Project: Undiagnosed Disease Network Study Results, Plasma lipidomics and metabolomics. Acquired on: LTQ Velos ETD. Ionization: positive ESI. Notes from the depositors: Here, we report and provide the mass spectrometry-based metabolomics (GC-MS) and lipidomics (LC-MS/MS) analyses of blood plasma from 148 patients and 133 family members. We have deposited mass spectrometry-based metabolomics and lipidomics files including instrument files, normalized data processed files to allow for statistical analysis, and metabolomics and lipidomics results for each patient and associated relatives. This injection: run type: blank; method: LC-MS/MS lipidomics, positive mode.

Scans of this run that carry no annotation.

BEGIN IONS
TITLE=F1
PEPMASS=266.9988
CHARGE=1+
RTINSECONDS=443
129.0728 1
145.1045 1
183.0923 1
227.9259 3
237.9215 2
248.9858 1
249.9838 1
250.9689 2
251.9773 1
266.9995 100
END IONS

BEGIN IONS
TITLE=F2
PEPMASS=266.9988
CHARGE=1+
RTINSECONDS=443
97.9894 25
103.1044 12
119.0698 31
122.9597 20
129.0784 49
136.9823 19
177.0242 20
191.1314 21
193.1990 12
193.9253 20
205.8105 18
209.1548 16
211.1263 11
221.1285 22
235.2561 27
239.2013 24
249.1780 100
256.1390 16
END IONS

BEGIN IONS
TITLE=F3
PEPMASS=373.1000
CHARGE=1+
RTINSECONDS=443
149.0451 4
151.0424 2
250.9756 1
257.3246 1
266.9984 10
267.9986 5
268.9962 36
270.9748 4
271.7959 2
283.0487 8
285.0101 24
286.0102 13
287.0070 82
301.0592 5
324.9697 2
340.9971 2
341.0368 4
357.0677 100
END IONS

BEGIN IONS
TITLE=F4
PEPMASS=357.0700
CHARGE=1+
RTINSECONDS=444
91.0571 2
192.9729 1
266.9991 9
267.9682 2
267.9993 9
268.9962 24
269.9806 1
270.9745 2
285.0099 17
286.0100 23
287.0069 56
316.8575 5
326.8558 2
341.0388 3
357.0677 100
END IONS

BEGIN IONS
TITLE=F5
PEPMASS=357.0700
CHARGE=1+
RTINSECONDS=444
199.8626 2
266.2828 2
266.9025 25
267.9107 32
268.9424 100
269.9006 5
270.8640 3
272.1740 2
285.0316 9
286.1409 10
287.0070 48
297.2163 2
330.2814 2
338.3314 2
339.1573 1
340.0724 3
340.9769 27
348.1368 2
END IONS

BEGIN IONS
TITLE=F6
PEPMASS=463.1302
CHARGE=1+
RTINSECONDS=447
148.8640 14
167.0135 5
207.0846 6
221.2825 4
222.9857 29
297.0945 24
371.0721 21
383.1883 20
389.2503 13
403.2712 3
445.1299 100
446.2496 28
END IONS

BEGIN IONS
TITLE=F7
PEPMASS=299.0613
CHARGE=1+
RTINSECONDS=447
166.0291 7
202.9895 8
207.0248 11
248.9877 8
250.9568 8
275.9334 8
283.0478 100
END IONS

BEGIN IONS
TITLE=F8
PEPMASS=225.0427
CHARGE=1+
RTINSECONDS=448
190.9959 5
207.0305 4
209.0289 100
211.0083 22
END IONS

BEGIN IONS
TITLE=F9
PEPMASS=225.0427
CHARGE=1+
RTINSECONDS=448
101.8594 1
180.0959 1
207.1293 5
208.9662 100
210.9990 14
END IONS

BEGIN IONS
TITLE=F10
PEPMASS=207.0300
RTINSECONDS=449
165.1128 1
176.9832 1
192.9805 10
194.9725 1
207.0323 100
END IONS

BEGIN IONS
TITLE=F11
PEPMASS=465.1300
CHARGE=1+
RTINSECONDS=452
133.1130 15
175.0524 11
177.1378 11
192.9287 4
283.1682 10
293.1100 9
328.9253 12
371.1458 8
373.1451 8
379.2437 10
380.3601 12
386.8079 19
401.6883 4
406.0271 14
414.1913 6
417.8350 6
424.2050 27
447.1406 100
END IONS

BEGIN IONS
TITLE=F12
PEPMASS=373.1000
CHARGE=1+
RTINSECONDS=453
116.9623 3
149.0444 4
235.8295 3
262.1002 3
266.9986 12
267.9440 3
267.9991 8
268.9961 36
277.9158 3
283.0475 7
285.0101 19
286.0096 15
287.0069 92
291.1216 3
301.0618 4
304.2922 3
341.0342 3
357.0674 100
END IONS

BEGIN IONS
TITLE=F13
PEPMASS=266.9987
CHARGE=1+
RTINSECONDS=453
145.1047 3
151.1464 1
179.0354 4
183.0919 3
192.9770 1
200.1703 1
209.9146 3
227.9254 32
237.9212 17
250.9656 2
251.9940 1
254.9231 1
266.9997 100
END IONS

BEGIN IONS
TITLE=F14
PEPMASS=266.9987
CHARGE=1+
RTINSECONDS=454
99.1118 10
123.0156 30
129.0793 18
145.0719 18
146.0027 19
149.0518 8
167.0720 19
178.9975 41
195.0463 9
206.9596 20
208.0103 16
209.0172 44
221.2036 14
231.1664 50
234.9485 20
239.2578 22
249.1314 100
254.0298 9
END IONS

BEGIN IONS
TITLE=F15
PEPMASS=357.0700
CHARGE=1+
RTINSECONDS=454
133.0901 1
174.0470 1
192.9735 1
198.9876 1
248.9798 3
266.9787 2
267.0001 7
267.9689 6
267.9995 5
268.9959 24
270.9743 3
285.0099 16
286.0103 11
287.0067 57
316.8584 12
326.8535 6
341.0400 3
357.0675 100
END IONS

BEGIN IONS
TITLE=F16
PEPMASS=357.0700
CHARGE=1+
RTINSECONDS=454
168.9997 1
219.1576 3
266.9828 24
268.0382 19
269.0388 100
270.0822 3
271.1006 11
285.0876 5
286.0143 6
287.0924 44
288.9336 6
289.9796 3
299.2319 3
312.9660 1
339.2313 3
341.0918 16
342.1873 2
348.8326 2
END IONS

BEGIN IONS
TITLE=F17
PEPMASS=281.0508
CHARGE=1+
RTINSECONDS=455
111.1368 8
135.1535 33
138.0871 8
139.0684 6
150.9273 13
163.0621 56
193.1706 11
199.2179 48
205.0077 12
206.1039 100
207.1765 43
239.2485 33
240.0144 27
252.1915 23
265.2684 24
266.2524 16
266.9366 19
END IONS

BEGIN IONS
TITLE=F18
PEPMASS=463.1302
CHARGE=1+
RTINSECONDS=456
123.0061 5
147.0354 5
166.9768 11
179.1943 5
187.0435 4
306.8769 4
326.2190 5
363.2977 11
371.1168 5
387.3395 7
389.1841 4
393.2287 11
403.2383 6
421.3137 4
427.3542 10
439.9406 5
445.1260 100
446.1118 25
END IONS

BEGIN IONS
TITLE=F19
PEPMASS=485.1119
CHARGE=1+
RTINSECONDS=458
177.0636 10
267.1689 9
283.1925 10
297.2585 9
359.2196 18
371.2003 15
407.1406 18
409.2489 9
415.1277 9
424.0767 22
425.2215 14
428.0418 16
443.2517 15
444.1047 9
466.5060 24
467.3379 100
468.2654 43
473.0532 10
END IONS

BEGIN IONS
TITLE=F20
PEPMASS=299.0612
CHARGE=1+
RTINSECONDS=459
101.0255 5
122.9610 5
135.0720 3
140.9998 3
143.0657 3
167.1093 4
175.1675 5
199.0454 4
211.1338 5
235.1934 7
239.1646 10
253.1998 17
264.3003 6
271.2299 7
281.1284 25
283.0575 100
283.6857 4
285.1982 5
END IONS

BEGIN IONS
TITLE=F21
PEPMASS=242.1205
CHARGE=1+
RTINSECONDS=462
113.1020 13
136.0168 8
142.1395 18
153.0535 15
154.0687 9
156.1641 22
165.9226 9
178.2228 10
182.0919 79
183.2249 21
184.1804 21
185.9926 18
199.2017 12
200.0688 26
201.0572 15
211.2161 12
214.0775 8
225.1986 100
END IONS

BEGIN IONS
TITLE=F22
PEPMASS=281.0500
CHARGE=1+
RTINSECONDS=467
97.1045 6
123.0947 9
137.1111 5
149.9184 11
150.9769 21
153.0529 8
167.1203 5
169.0403 8
193.1590 9
205.1461 12
206.1033 17
207.0580 48
218.1339 6
221.0049 10
235.1239 11
239.2666 12
245.1559 26
263.1982 100
END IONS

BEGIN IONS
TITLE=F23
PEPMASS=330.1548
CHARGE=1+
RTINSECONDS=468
73.0751 3
122.9827 6
124.1112 3
145.0768 11
186.0200 32
207.0721 100
245.0084 6
268.2361 59
269.2026 26
270.2567 7
271.0367 4
272.1657 9
284.1587 5
295.3470 4
302.8031 6
311.3003 6
312.3089 18
313.2470 22
END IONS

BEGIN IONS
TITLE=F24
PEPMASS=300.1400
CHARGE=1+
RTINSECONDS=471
99.1026 6
112.9928 12
114.0167 5
156.1179 7
160.1052 8
165.0124 8
171.0996 5
180.1447 10
194.1598 14
198.1710 7
232.0448 7
239.9680 37
254.1596 27
256.2681 7
258.0821 11
282.1958 50
283.1265 100
284.1144 37
END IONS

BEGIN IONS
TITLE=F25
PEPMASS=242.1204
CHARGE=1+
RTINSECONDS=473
98.1296 5
110.1117 2
113.1538 3
129.1597 2
142.0022 5
151.1521 4
156.1014 15
169.1486 8
181.1958 3
182.0664 41
184.1161 3
186.1916 5
201.0043 8
205.1016 4
206.0237 8
211.8495 4
224.1397 100
225.1594 43
END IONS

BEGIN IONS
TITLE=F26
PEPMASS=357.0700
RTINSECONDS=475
209.0790 1
209.9141 1
227.9261 2
237.9218 1
266.9986 3
267.9679 16
267.9984 4
268.9960 10
283.1110 1
285.0096 8
286.0098 9
287.0065 25
298.8459 3
316.8577 32
317.8592 1
326.8534 17
327.8521 1
357.0673 100
END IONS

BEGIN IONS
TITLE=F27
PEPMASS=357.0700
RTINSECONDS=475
193.0940 4
209.1556 5
265.1631 4
266.9725 24
267.9088 24
268.9894 100
269.9478 6
271.0121 9
283.1826 12
285.0393 9
286.9179 39
296.3599 5
316.1767 4
327.1027 5
329.2389 5
339.3608 13
340.2520 4
341.0985 31
END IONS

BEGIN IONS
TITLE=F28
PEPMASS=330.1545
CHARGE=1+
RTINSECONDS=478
123.1340 3
145.0919 6
150.9650 3
186.2043 24
197.1210 5
206.2391 5
207.1022 100
245.2508 4
254.2372 5
256.0390 4
258.1790 5
268.2516 47
270.2394 8
272.2750 14
282.3451 3
302.8731 5
312.3645 13
313.2767 20
END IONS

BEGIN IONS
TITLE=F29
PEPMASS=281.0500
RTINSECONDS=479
123.1242 6
136.9176 7
147.1427 4
149.9659 5
151.0376 7
179.1771 6
193.1070 9
205.1553 21
206.0561 19
207.1217 58
221.1251 12
223.0637 8
239.0115 9
245.2409 16
253.1776 4
262.1357 9
263.1752 100
264.3064 11
END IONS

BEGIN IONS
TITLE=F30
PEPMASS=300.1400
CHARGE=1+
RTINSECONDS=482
114.0210 23
137.1300 15
155.0451 8
163.2015 9
167.9194 19
178.8158 15
186.1814 12
223.1041 15
225.0952 21
239.9967 60
240.9951 25
244.2678 12
254.1065 17
258.1244 27
258.9479 11
264.1054 19
282.1882 77
283.3215 100
END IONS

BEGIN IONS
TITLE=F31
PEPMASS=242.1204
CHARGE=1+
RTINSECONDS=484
98.1018 9
130.1229 10
139.1153 7
168.0256 8
168.9001 6
182.0471 67
183.1679 11
195.1890 33
196.1709 14
199.2153 12
201.1861 11
206.0703 18
207.2462 20
210.1822 9
212.0519 14
214.1671 15
224.1639 100
225.1420 44
END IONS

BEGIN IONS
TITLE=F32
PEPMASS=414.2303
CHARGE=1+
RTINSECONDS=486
109.0956 10
111.0490 11
255.2696 12
282.2196 12
301.1513 72
302.2230 17
327.0664 100
329.1315 21
339.3341 10
344.9354 22
351.1150 31
354.2626 42
355.0093 11
357.2504 37
378.1970 12
395.2801 49
396.2746 95
397.2292 74
END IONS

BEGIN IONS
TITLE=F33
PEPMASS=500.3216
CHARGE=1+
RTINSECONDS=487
165.0323 6
220.7737 13
238.2019 8
252.8384 5
343.1953 5
365.2942 7
397.4772 6
413.9395 5
415.1768 48
416.0492 7
440.1199 20
442.1349 29
465.3961 16
472.1742 7
481.3647 11
482.3537 38
483.2384 100
491.4930 6
END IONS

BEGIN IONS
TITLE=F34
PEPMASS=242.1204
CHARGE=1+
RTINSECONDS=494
106.0756 8
142.1798 9
164.1681 8
181.0692 8
182.1000 81
183.0325 9
186.1072 13
196.2052 20
200.1262 58
200.8080 12
205.9128 9
207.2067 10
213.2303 12
214.0620 9
219.1325 12
223.2613 18
224.1194 100
225.1299 67
END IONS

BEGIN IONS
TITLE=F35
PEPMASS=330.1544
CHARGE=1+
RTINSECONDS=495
124.0558 6
144.9920 11
165.0584 5
182.9191 7
185.9817 28
187.1415 4
207.0630 100
245.0537 7
254.2117 6
259.1013 8
268.1591 47
269.2584 10
272.1714 7
283.2935 6
295.0692 7
311.3229 6
312.1835 34
313.1321 29
END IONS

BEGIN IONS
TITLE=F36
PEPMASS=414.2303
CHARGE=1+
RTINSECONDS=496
255.3010 15
266.1615 10
301.1364 61
302.0789 14
326.9087 100
329.2423 14
344.2478 28
344.9643 33
351.0670 12
356.1107 11
357.0939 44
372.0668 14
373.0000 13
379.0204 24
395.2884 71
396.2343 93
397.2104 60
398.9587 18
END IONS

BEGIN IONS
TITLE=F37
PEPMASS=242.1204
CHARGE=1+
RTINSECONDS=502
98.9486 16
102.1168 11
109.0042 11
142.0035 15
155.0784 10
164.1185 26
169.1571 13
181.1807 17
182.0883 99
183.0933 34
200.0523 32
200.9405 12
206.1577 11
207.1380 11
223.1075 17
224.1079 100
225.0655 31
227.1844 12
END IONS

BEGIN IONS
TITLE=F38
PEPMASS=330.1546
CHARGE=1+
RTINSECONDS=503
122.9776 6
145.1124 6
186.0118 30
187.1237 5
207.0575 100
244.9814 4
255.2620 6
256.1235 4
258.0854 4
268.1601 40
269.2388 10
270.2695 7
271.2139 6
272.1963 5
289.0049 5
312.2693 14
313.1584 25
315.1198 5
END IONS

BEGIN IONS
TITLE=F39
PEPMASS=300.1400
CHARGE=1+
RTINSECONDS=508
115.0833 10
138.9136 11
152.1353 9
168.1434 6
170.1277 8
187.0558 14
200.1027 15
231.1103 12
233.0874 7
240.9871 14
254.2783 37
256.8390 5
258.1655 9
263.8209 6
268.1634 9
282.2304 79
283.1703 100
283.9847 26
END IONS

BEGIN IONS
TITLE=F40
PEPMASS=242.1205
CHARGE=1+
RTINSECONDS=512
83.0842 12
95.1327 6
123.0041 7
139.9167 6
151.0123 21
154.1371 14
164.1273 20
178.0477 8
182.0216 86
183.1162 8
183.9539 13
197.1028 25
199.1813 5
207.0831 6
210.1311 7
214.0553 6
223.9783 100
225.1129 66
END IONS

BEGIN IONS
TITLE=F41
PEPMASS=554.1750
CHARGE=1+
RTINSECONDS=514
223.0960 3
314.3580 2
314.9606 1
355.1240 2
371.0983 100
519.0488 11
534.6910 1
535.9105 5
536.9127 10
END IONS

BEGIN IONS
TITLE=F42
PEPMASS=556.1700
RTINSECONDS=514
223.0905 4
225.1025 4
357.1415 2
371.1364 36
372.0838 40
373.0586 100
373.7972 5
466.4128 2
472.3307 2
505.4187 2
520.2761 3
521.2104 29
532.8573 3
536.5317 4
537.5922 6
538.5020 16
539.4225 15
547.8405 3
END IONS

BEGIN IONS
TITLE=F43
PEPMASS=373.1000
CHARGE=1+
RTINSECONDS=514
91.0566 2
113.1183 2
132.1213 2
149.0445 6
151.0412 3
252.9582 2
266.9983 14
267.9986 7
268.9959 47
270.9732 4
281.0529 3
283.0478 9
285.0097 24
286.0095 18
287.0067 100
301.0592 7
341.0363 4
357.0673 81
END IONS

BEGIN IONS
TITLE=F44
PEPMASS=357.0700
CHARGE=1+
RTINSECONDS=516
266.9247 28
267.9367 19
268.9209 100
270.0925 6
270.9868 9
271.9001 1
285.1267 8
286.0613 8
286.9581 37
288.0230 2
341.0621 15
END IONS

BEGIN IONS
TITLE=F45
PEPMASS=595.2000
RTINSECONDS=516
181.1314 70
235.1011 29
340.9667 86
349.2722 54
356.9764 79
371.1792 63
373.0666 61
446.9970 83
502.8311 58
509.9620 37
511.0795 67
530.8387 58
532.0314 41
534.6544 34
535.3726 49
576.3010 40
577.3190 29
579.2240 100
END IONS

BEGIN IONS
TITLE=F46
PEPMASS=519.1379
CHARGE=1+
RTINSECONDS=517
115.0532 4
147.0655 17
149.0448 64
167.0553 12
221.0841 14
223.0679 5
266.9834 5
281.0511 100
286.1783 4
299.0615 78
326.9663 17
341.0194 11
344.9755 22
355.0586 5
359.0283 11
415.0388 23
416.1568 4
500.7526 4
END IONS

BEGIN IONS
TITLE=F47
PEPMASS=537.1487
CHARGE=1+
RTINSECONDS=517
271.1959 14
275.0980 13
282.1162 21
300.3272 15
325.1834 12
347.2393 16
373.1674 12
374.2722 14
406.3524 15
420.9536 20
464.3609 17
501.3232 23
504.1232 99
518.5043 20
519.5998 25
520.2352 100
528.0916 38
529.1561 19
END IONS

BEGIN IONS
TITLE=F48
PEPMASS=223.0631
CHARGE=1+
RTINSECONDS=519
178.9644 2
196.9755 2
207.0325 92
209.0118 21
214.9862 2
223.0640 100
END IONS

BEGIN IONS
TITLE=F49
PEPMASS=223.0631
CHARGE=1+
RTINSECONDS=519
207.0236 100
207.7782 1
209.0605 23
211.0065 2
END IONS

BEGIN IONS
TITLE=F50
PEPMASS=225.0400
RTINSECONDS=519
90.9425 4
92.1025 4
209.0286 100
211.0082 20
END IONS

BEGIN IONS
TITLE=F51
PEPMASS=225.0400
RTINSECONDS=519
99.0939 2
113.0865 1
207.0303 10
208.9765 100
210.0901 2
211.0085 19
216.2538 2
END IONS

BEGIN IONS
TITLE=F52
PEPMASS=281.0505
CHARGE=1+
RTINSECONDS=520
138.1214 7
149.0961 9
150.1877 15
165.2012 6
205.0535 20
206.1753 12
207.1986 15
221.1674 23
245.2660 15
263.1954 100
265.2784 15
267.0156 15
END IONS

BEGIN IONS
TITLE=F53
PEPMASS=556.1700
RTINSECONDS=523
224.8437 6
267.1446 2
299.0556 2
316.2177 1
321.2142 2
357.0161 2
371.0775 30
372.0716 23
373.0014 100
375.9164 1
515.1076 4
515.9967 3
521.1782 6
538.7874 25
539.5142 13
END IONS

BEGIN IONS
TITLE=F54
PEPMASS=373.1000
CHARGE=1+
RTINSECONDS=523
99.0100 2
149.0443 5
152.8368 3
164.9500 3
181.1148 2
188.2092 3
252.9336 3
267.0002 10
267.9974 8
268.9957 50
270.9754 5
283.0477 11
285.0092 22
286.0097 18
287.0068 100
301.0586 7
341.0353 7
357.0674 83
END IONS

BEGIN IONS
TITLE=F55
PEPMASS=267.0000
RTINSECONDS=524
250.9667 1
251.9755 1
266.9992 100
END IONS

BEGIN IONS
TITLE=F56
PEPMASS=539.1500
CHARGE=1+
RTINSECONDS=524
199.0874 18
249.0343 14
282.1388 6
294.8867 29
297.1046 11
307.2885 20
309.2381 13
365.1774 7
391.4615 12
409.2063 17
419.1937 18
461.4387 22
502.6901 14
506.0527 50
510.4435 100
511.3366 10
520.4686 9
522.0551 30
END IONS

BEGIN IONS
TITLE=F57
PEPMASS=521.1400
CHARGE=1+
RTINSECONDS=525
223.0730 1
280.9917 23
282.0979 8
283.0152 29
298.9964 8
300.2331 4
301.0535 6
342.0181 2
417.0231 1
504.1024 8
505.0832 100
END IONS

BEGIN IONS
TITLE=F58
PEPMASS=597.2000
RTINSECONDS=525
196.1521 15
297.1338 23
299.9808 15
356.1819 20
358.0990 40
372.2598 92
375.0509 57
433.4310 15
449.2747 71
450.1840 45
489.1243 29
512.2865 62
532.6857 25
541.5683 29
552.1599 21
569.7483 17
579.3246 100
580.9821 31
END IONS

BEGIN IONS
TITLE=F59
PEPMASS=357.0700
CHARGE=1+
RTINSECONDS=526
91.0567 1
207.0289 1
230.8500 1
240.0917 1
250.9522 1
266.9986 7
267.9986 6
268.9961 26
270.9747 2
285.0098 17
286.0096 13
287.0067 56
315.3269 1
324.9831 1
326.8526 1
341.0364 4
343.7488 1
357.0676 100
END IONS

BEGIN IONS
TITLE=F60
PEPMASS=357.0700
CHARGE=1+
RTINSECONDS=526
109.1315 1
267.1005 30
268.0710 24
269.0753 100
270.1767 1
271.0059 5
283.2881 3
285.0229 9
286.1716 7
287.0407 52
288.0296 8
289.2708 3
320.0533 2
341.0484 17
342.0867 5
END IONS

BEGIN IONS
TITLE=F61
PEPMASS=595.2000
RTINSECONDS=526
214.1980 12
255.0965 13
313.2654 12
445.9668 13
479.2086 23
487.0204 17
497.2238 18
502.8812 22
518.4730 12
535.4175 17
546.3525 11
549.5154 51
553.1791 12
553.7883 15
555.1065 13
562.9871 22
563.6658 13
579.0251 100
END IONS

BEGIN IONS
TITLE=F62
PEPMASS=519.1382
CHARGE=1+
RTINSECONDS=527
109.8589 6
141.8694 6
147.0654 18
149.0448 62
191.1706 6
210.8165 6
221.0837 13
225.0430 8
252.9401 6
281.0513 100
299.0612 65
326.9666 20
341.0180 18
344.9765 26
359.0312 8
415.0372 20
429.8516 6
500.3848 6
END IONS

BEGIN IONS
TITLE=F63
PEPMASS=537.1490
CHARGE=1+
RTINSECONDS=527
123.0129 15
219.0540 14
225.1353 10
270.0205 17
282.1602 15
289.2157 10
291.3170 16
437.8013 11
443.3746 10
474.4278 19
477.4171 14
478.2965 10
501.9115 13
503.9160 39
519.5944 100
520.2695 99
528.4045 73
529.0374 11
END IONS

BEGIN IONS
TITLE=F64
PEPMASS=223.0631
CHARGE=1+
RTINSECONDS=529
178.9644 1
196.9756 2
207.0324 90
209.0117 19
214.9860 1
223.0639 100
END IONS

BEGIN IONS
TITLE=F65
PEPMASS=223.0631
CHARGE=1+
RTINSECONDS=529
121.0328 1
206.9886 100
208.0801 2
208.9619 28
211.0335 2
END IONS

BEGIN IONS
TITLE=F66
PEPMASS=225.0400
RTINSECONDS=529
115.9083 7
116.8610 8
131.9482 7
132.9835 9
190.9951 12
207.0295 9
209.0291 100
211.0083 23
END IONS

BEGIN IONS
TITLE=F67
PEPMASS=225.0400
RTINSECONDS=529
143.1186 1
157.0621 3
184.0083 2
207.2239 8
209.0295 100
210.2230 3
211.1600 4
END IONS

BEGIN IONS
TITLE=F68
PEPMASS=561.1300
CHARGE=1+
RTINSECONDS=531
188.0535 1
369.0712 1
480.2036 1
499.7753 1
515.3073 1
561.1301 100
END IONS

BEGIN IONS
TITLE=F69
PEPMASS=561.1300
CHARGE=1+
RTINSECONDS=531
162.9797 11
266.2459 11
271.0209 15
359.4291 9
387.3029 26
437.4243 13
476.2290 10
486.3996 19
496.8310 9
500.7899 26
501.4357 16
525.4169 19
527.4305 12
531.5194 11
542.4097 18
543.4349 100
544.3551 16
552.0355 27
END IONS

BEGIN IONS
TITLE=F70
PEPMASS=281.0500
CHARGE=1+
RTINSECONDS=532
101.1259 6
121.1145 6
123.1196 5
150.1427 12
153.1113 4
201.1523 6
204.7701 12
206.0660 21
207.0321 46
208.9711 8
220.1689 6
221.0998 14
227.0826 5
235.2783 8
239.0967 14
245.2593 9
263.2093 100
271.7641 4
END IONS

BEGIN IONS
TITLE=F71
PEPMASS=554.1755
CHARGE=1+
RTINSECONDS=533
236.2480 4
259.0928 3
297.1202 3
312.0987 4
313.1590 4
314.2804 4
343.1454 3
355.2634 5
371.1154 100
372.4464 4
433.2824 4
469.3134 4
478.5173 6
487.5117 4
519.1921 12
531.9345 3
537.2272 30
545.0432 4
END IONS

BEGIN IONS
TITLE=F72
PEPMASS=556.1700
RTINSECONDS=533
178.9305 13
272.3000 9
325.2079 8
353.3393 7
370.3218 11
371.2692 15
372.4326 16
373.1177 52
432.2567 8
441.2217 7
469.5330 9
481.3568 8
482.5204 9
522.2668 7
535.9222 12
537.7285 22
538.4247 66
539.4429 100
END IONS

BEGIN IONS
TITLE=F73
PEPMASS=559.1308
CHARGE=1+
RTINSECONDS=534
189.2376 5
253.1317 5
371.7132 6
437.9384 10
474.0180 7
488.9569 8
498.1335 8
499.2660 17
500.4686 8
501.2911 8
515.0299 7
520.2936 6
523.3768 5
540.5312 8
541.5110 77
542.3747 17
549.8679 100
551.0936 26
END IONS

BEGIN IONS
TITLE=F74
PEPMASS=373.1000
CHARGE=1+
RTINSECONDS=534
184.7978 7
231.8764 8
265.2636 6
268.0038 8
268.9966 42
280.7131 8
283.0467 9
285.0099 18
285.7330 5
286.0098 11
287.0066 95
357.0677 100
END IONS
